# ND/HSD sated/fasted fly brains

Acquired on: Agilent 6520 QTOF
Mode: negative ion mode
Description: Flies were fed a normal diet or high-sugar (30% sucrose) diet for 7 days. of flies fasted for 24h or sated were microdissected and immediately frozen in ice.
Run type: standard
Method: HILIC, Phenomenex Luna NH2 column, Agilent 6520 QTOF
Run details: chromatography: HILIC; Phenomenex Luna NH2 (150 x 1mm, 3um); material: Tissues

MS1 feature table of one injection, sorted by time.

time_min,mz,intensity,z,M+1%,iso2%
29.19,276.931,6.9e2,-,-,-
29.20,441.870,1.1e3,-,-,-
29.20,330.918,8.5e2,-,-,-
29.20,266.151,7.0e2,-,-,-
29.22,171.138,1.2e3,-,-,-
29.22,212.917,7.7e2,-,-,-
29.22,356.849,6.6e2,-,-,-
29.24,434.973,7.3e2,-,-,-
29.24,681.793,6.8e2,-,-,-
29.24,332.905,6.6e2,-,-,-
29.24,550.769,6.1e2,-,-,-
29.25,168.962,6.2e2,-,-,-
29.27,186.973,1.6e3,-,-,-
29.27,413.876,1.4e3,-,-,-
29.27,638.787,1.4e3,-,-,-
29.27,374.856,7.2e2,-,-,-
29.27,330.978,6.6e2,-,-,-
29.29,499.846,8.2e2,-,-,-
29.30,339.897,7.8e2,-,-,-
29.32,595.771,8.1e2,-,-,-
29.34,253.020,9.5e2,-,-,-
29.34,311.903,8.4e2,-,-,-
29.34,330.914,7.8e2,-,-,-
29.35,260.922,8.3e2,-,-,-
29.35,640.778,6.1e2,-,-,-
29.37,435.087,8.3e2,-,-,-
29.37,205.159,7.4e2,-,-,-
29.37,168.963,6.4e2,-,-,-
29.39,233.045,7.9e2,-,-,-
29.40,268.156,6.8e2,-,-,-
29.40,434.968,6.2e2,-,-,-
29.42,499.842,9.9e2,-,-,-
29.42,196.906,8.7e2,-,-,-
29.44,314.905,9.1e2,-,-,-
29.44,247.051,7.4e2,-,-,-
29.47,439.876,1.3e3,-,-,-
29.47,171.140,1.1e3,-,-,-
29.47,174.058,8.8e2,-,-,-
29.47,114.928,6.9e2,-,-,-
29.49,141.015,6.8e2,-,-,-
